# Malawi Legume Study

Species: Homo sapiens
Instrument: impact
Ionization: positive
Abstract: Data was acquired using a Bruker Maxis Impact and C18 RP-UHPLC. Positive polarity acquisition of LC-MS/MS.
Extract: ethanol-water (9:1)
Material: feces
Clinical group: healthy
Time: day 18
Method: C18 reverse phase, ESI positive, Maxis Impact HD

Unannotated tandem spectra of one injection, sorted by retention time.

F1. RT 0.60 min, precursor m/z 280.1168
mz <- c(83.0905, 84.0425, 104.0534, 120.0811, 122.0719, 123.0798, 130.0485, 131.0517, 133.0320, 150.0580, 151.0754, 152.0441, 163.1471, 165.0553, 168.0677, 198.0816, 205.1651, 206.0429, 216.0673, 216.1039, 223.0719, 234.1163, 262.0714, 262.1086, 263.9241, 264.0176, 276.0746, 280.1129)
int <- c(6, 26, 52, 7, 5, 5, 25, 9, 29, 100, 6, 7, 5, 6, 17, 7, 6, 6, 20, 7, 5, 10, 9, 15, 6, 6, 7, 25)

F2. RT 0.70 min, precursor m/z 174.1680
mz <- c(85.0641, 86.0687, 102.0914, 104.0977, 107.8551, 114.0910, 129.0470, 150.0160, 156.1078, 156.1385, 157.0849, 157.1426, 167.9468, 174.1650)
int <- c(6, 2, 2, 2, 3, 4, 2, 8, 5, 100, 2, 6, 3, 25)

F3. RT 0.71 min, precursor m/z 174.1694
mz <- c(85.0642, 114.0910, 150.0136, 156.1392, 157.1436, 174.1682)
int <- c(3, 6, 4, 100, 16, 27)

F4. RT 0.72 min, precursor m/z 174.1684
mz <- c(85.0647, 114.0905, 150.0129, 156.1391, 157.1419, 158.1461, 174.1684)
int <- c(8, 5, 4, 100, 15, 3, 23)

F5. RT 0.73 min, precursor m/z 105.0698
mz <- c(79.0535, 105.0700)
int <- c(6, 100)

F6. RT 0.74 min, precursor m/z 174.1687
mz <- c(85.0649, 114.0920, 150.0127, 156.1386, 157.1433, 174.1687)
int <- c(7, 7, 6, 100, 13, 18)

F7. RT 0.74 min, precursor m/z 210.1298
mz <- c(76.0375, 84.9609, 112.0792, 114.0252, 126.0314, 132.0432, 149.0703, 151.0708, 153.0570, 159.0905, 163.0574, 167.0255, 180.0960, 189.0343, 191.1182, 194.1174, 199.0599, 206.9758, 210.1286)
int <- c(23, 17, 37, 14, 31, 24, 28, 21, 18, 16, 20, 26, 22, 29, 26, 16, 23, 18, 100)

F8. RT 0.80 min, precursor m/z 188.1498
mz <- c(86.0965, 87.1013, 91.0309, 103.1235, 114.0628, 114.0924, 114.1131, 125.0926, 126.1004, 128.1060, 129.1102, 131.1183, 137.0329, 145.1344, 146.1393, 146.9619, 159.9649, 161.9926, 164.0396, 164.1079, 169.1263, 170.0638, 170.1388, 181.9489, 183.9554, 186.1357, 188.1496)
int <- c(33, 11, 8, 5, 4, 20, 6, 8, 7, 63, 16, 9, 10, 100, 9, 7, 6, 4, 4, 10, 13, 4, 4, 11, 7, 11, 20)

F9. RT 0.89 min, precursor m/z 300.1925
mz <- c(86.0937, 88.9786, 110.0713, 117.0451, 117.9256, 161.0739, 183.1241, 183.1476, 184.1094, 187.1074, 188.0774, 200.9455, 211.1112, 211.1474, 217.9623, 236.0204, 239.0796, 254.0385, 259.0418, 272.0488, 275.2545, 280.1173, 282.0278, 290.0613, 295.0693, 296.0633, 297.0500, 300.1901)
int <- c(9, 7, 7, 6, 10, 6, 7, 10, 8, 100, 7, 8, 11, 18, 10, 6, 8, 16, 8, 62, 6, 8, 6, 49, 37, 7, 6, 49)

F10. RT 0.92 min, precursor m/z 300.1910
mz <- c(84.0484, 99.0912, 158.0535, 166.0854, 187.1098, 188.1102, 199.8819, 201.0100, 211.1476, 221.0324, 225.0294, 226.1606, 235.2465, 236.0246, 239.1407, 245.1525, 254.0414, 255.1511, 257.0074, 264.9893, 272.0552, 272.0942, 276.8838, 283.1751, 290.0597, 292.0538, 295.0629, 300.1936)
int <- c(5, 4, 4, 3, 100, 5, 3, 4, 14, 6, 3, 5, 4, 6, 3, 4, 4, 4, 4, 4, 6, 4, 5, 3, 6, 3, 9, 27)

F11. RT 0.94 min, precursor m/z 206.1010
mz <- c(117.0576, 118.0656, 130.0626, 132.0821, 133.0843, 142.0666, 144.0832, 146.0605, 147.0636, 159.0924, 170.0608, 188.0705, 189.0751, 206.1034)
int <- c(3, 13, 3, 6, 3, 4, 6, 34, 4, 15, 5, 100, 9, 3)

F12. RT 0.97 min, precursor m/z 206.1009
mz <- c(118.0650, 130.0652, 132.0814, 142.0657, 143.0714, 144.0805, 145.0829, 146.0605, 147.0648, 159.0925, 160.0784, 170.0598, 188.0718, 189.0736)
int <- c(17, 2, 5, 3, 5, 15, 3, 44, 4, 9, 2, 6, 100, 16)

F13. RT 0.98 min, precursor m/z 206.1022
mz <- c(115.0544, 118.0664, 130.0650, 132.0806, 142.0669, 143.0747, 144.0809, 146.0612, 147.0637, 159.0913, 170.0609, 188.0712, 189.0740, 190.0788)
int <- c(2, 11, 3, 5, 2, 3, 11, 43, 3, 6, 7, 100, 14, 3)

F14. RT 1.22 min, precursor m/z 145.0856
mz <- c(84.0791, 84.9572, 99.0461, 110.0687, 111.0235, 112.0178, 115.0521, 116.9730, 118.9369, 119.9841, 122.0214, 124.0280, 127.0374, 133.9814, 134.9610, 143.0710)
int <- c(41, 100, 38, 33, 41, 33, 36, 37, 32, 44, 77, 30, 75, 30, 33, 58)

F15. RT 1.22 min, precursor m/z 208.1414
mz <- c(91.0544, 120.0769, 136.0752, 143.9967, 145.1055, 148.0676, 150.0128, 175.0844, 180.0853, 182.1345, 190.1230, 191.1279, 202.9941, 204.9777)
int <- c(12, 3, 4, 2, 2, 3, 3, 3, 2, 3, 100, 3, 2, 4)

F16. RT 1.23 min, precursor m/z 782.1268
mz <- c(144.0609, 144.0827, 145.0809, 157.0463, 161.1085, 328.9849, 342.0799, 399.0455, 416.0591, 417.0423, 419.0496, 455.8135, 458.7969, 464.2516, 470.9027, 521.9780, 554.0710, 577.8829, 588.8229, 615.4135, 622.0280, 623.0406, 648.9034, 667.4334, 701.8357, 704.4175, 724.9583, 754.1561)
int <- c(7, 81, 27, 7, 100, 8, 8, 9, 8, 11, 9, 10, 13, 9, 7, 9, 9, 8, 10, 8, 18, 9, 10, 7, 7, 10, 9, 7)

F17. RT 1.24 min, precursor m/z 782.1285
mz <- c(117.0705, 144.0818, 161.1084, 162.1145, 258.8858, 337.1052, 381.4284, 393.9437, 434.9803, 466.2560, 513.5378, 530.2397, 530.4633, 562.5350, 564.2702, 565.1639, 605.3508, 609.8732, 622.0321, 633.8464, 639.9990, 640.4457, 640.8835, 643.2726, 680.0871, 684.3002, 693.4970, 780.3817)
int <- c(5, 83, 100, 24, 5, 6, 8, 7, 5, 6, 6, 7, 6, 7, 5, 5, 9, 5, 50, 6, 6, 5, 6, 5, 7, 5, 8, 7)

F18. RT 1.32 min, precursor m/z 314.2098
mz <- c(105.0347, 105.0676, 149.0311, 149.0596, 150.0602, 168.0366, 169.1319, 185.0863, 200.9504, 215.1385, 226.0380, 237.0268, 261.9259, 263.0770, 267.0861, 268.8932, 292.0100, 294.1353, 297.2371, 301.2614, 306.9977, 309.9812, 314.2060)
int <- c(8, 4, 7, 100, 6, 9, 6, 4, 8, 12, 6, 5, 5, 6, 8, 6, 5, 5, 6, 10, 6, 5, 14)

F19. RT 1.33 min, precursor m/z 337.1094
mz <- c(100.0792, 110.0733, 176.1339, 190.1208, 206.0177, 221.0417, 232.0187, 237.0186, 239.9479, 240.0732, 247.2478, 253.9474, 270.9043, 274.0649, 276.0074, 285.1616, 286.0771, 289.9093, 295.0768, 299.1017, 302.8606, 317.9984, 335.1181, 337.1057)
int <- c(3, 2, 2, 2, 2, 4, 2, 2, 2, 3, 2, 3, 3, 2, 2, 5, 3, 2, 2, 2, 3, 3, 2, 100)

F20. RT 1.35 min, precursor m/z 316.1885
mz <- c(105.0324, 125.9928, 132.1039, 136.0802, 149.0592, 150.0635, 154.9461, 159.0098, 159.0660, 161.1062, 167.0806, 185.0931, 215.1367, 223.1093, 229.1540, 230.1783, 232.9314, 251.9947, 273.0985, 282.2013, 282.9136, 286.9287, 299.1433, 303.0175, 308.8984, 310.1612, 314.1701, 316.1867)
int <- c(21, 5, 9, 10, 100, 17, 7, 9, 5, 5, 7, 5, 15, 5, 13, 10, 5, 7, 6, 5, 10, 7, 7, 8, 9, 6, 9, 17)

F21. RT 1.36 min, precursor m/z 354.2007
mz <- c(91.0544, 129.0625, 161.0903, 171.1123, 178.0285, 179.0226, 187.0550, 189.0838, 194.0025, 198.0801, 207.1380, 241.0747, 253.1160, 256.9689, 263.2271, 269.0156, 280.7651, 284.0526, 285.1832, 304.1838, 305.9149, 317.1356, 321.3981, 338.9700, 352.0897, 352.1819, 352.2291, 354.2005)
int <- c(5, 4, 5, 5, 4, 5, 6, 5, 4, 5, 5, 4, 4, 4, 6, 7, 5, 4, 4, 6, 4, 4, 6, 5, 5, 4, 4, 100)

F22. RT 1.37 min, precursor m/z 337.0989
mz <- c(86.0927, 90.9775, 154.9278, 161.0731, 164.0708, 173.1252, 202.0149, 205.0503, 206.1169, 207.0094, 219.0176, 219.9475, 232.9255, 235.1194, 241.0315, 252.1346, 253.9785, 279.1171, 285.1503, 286.1110, 308.1781, 312.9419, 313.0115, 319.0385, 329.1551, 335.1276, 335.3942)
int <- c(51, 86, 68, 49, 62, 92, 49, 73, 70, 100, 49, 54, 70, 86, 89, 62, 76, 73, 43, 49, 68, 51, 65, 49, 78, 49, 49)

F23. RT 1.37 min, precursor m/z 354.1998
mz <- c(82.0602, 84.9602, 113.9611, 116.0729, 125.9861, 155.0739, 170.9613, 172.1154, 224.1335, 234.1217, 263.0023, 274.0272, 278.0031, 281.1285, 288.9275, 303.1872, 310.6797, 315.9585, 318.0253, 326.6951, 329.1567, 331.8606, 337.2046, 339.2310, 348.9828, 349.8938, 352.4273, 354.2017)
int <- c(3, 4, 4, 4, 4, 3, 4, 3, 10, 4, 5, 4, 4, 4, 4, 12, 6, 5, 4, 4, 4, 4, 6, 4, 4, 4, 5, 100)

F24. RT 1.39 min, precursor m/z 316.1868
mz <- c(107.0465, 132.1070, 139.0871, 144.0818, 149.0397, 149.0602, 150.0575, 180.9074, 192.8845, 199.0834, 200.1317, 201.1241, 215.1410, 216.1186, 219.0149, 220.9353, 228.9878, 229.1605, 233.2143, 244.1629, 245.0696, 254.9259, 266.9414, 274.1683, 290.9263, 291.0211, 295.1081, 316.1895)
int <- c(9, 8, 7, 7, 11, 100, 8, 8, 8, 8, 7, 7, 22, 9, 13, 8, 8, 18, 15, 6, 6, 9, 10, 9, 12, 10, 9, 18)

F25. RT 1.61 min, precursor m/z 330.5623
mz <- c(132.1042, 134.0639, 149.0633, 162.0177, 162.0560, 163.0553, 171.1135, 174.0234, 187.1126, 190.0486, 208.0665, 210.0435, 218.0149, 220.0272, 228.0505, 229.1644, 230.1606, 236.0304, 238.0404, 246.0095, 256.0441, 264.0245, 276.0002, 282.0300, 283.0322, 291.9680, 300.0403, 302.0075)
int <- c(12, 7, 22, 7, 93, 9, 17, 7, 8, 35, 30, 13, 9, 14, 19, 43, 13, 15, 9, 7, 8, 8, 7, 100, 17, 10, 24, 7)

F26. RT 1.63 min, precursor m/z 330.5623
mz <- c(134.0572, 141.9716, 149.0596, 162.0547, 163.0589, 171.1138, 172.0062, 184.9973, 191.0281, 192.0353, 202.0161, 203.0125, 208.0645, 210.0435, 220.0310, 228.0589, 229.0581, 229.1548, 238.0431, 239.2346, 254.0398, 256.0401, 261.1558, 264.0265, 273.2462, 282.0299, 283.0312, 300.0394)
int <- c(10, 9, 21, 100, 17, 19, 10, 10, 9, 17, 18, 13, 46, 8, 11, 13, 14, 68, 15, 10, 15, 8, 9, 13, 9, 71, 20, 21)

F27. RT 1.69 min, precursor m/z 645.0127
mz <- c(143.1168, 243.1449, 248.0258, 288.8876, 292.9571, 299.9198, 379.9419, 388.4172, 390.0718, 390.1047, 425.9713, 448.4803, 476.9642, 482.9989, 484.8881, 488.8520, 490.7416, 494.5553, 498.9620, 500.0695, 503.0407, 518.0498, 523.9055, 528.0152, 532.0536, 589.0356, 623.9307, 645.0182)
int <- c(77, 62, 45, 47, 43, 62, 77, 51, 47, 77, 43, 74, 60, 47, 62, 55, 47, 55, 47, 100, 53, 51, 68, 51, 45, 45, 57, 89)

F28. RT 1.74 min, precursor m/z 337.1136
mz <- c(91.0533, 105.0323, 118.0849, 120.0820, 123.0915, 127.0377, 149.0603, 153.0680, 154.9308, 171.1610, 173.0937, 174.1013, 177.0266, 187.0771, 194.1140, 206.1181, 217.8997, 224.1791, 271.1174, 272.9313, 295.0312, 298.1975, 304.0284, 308.8867, 312.1913, 319.1991, 326.6584, 328.1910)
int <- c(25, 30, 28, 29, 31, 24, 46, 24, 28, 23, 41, 30, 33, 29, 23, 100, 24, 29, 33, 27, 28, 30, 23, 24, 33, 22, 28, 24)

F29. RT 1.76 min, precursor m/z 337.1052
mz <- c(86.0969, 87.1010, 100.0780, 114.0922, 118.0810, 123.0274, 132.0772, 136.0724, 155.0845, 157.0533, 159.0076, 163.0018, 166.0862, 183.0854, 197.1273, 205.0621, 206.1236, 215.0344, 220.1274, 238.9922, 251.9958, 263.0132, 268.8949, 296.0432, 314.7381, 331.2154, 332.1896, 337.1072)
int <- c(2, 2, 2, 2, 2, 2, 2, 2, 2, 3, 2, 2, 4, 2, 2, 2, 2, 3, 2, 2, 1, 2, 2, 3, 2, 3, 2, 100)

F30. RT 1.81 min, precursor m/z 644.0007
mz <- c(129.1017, 168.1464, 257.1216, 306.1068, 337.3195, 347.0643, 359.0208, 386.9120, 403.6715, 407.6693, 422.1348, 435.1481, 437.9486, 447.8569, 472.2528, 475.1337, 486.9943, 494.6777, 517.9875, 519.4557, 527.0206, 533.0740, 534.5422, 546.6253, 559.1581, 564.0448, 567.0735, 641.7999)
int <- c(60, 50, 50, 71, 81, 55, 67, 55, 71, 62, 69, 100, 83, 79, 55, 55, 55, 64, 52, 71, 55, 71, 60, 83, 74, 64, 60, 74)
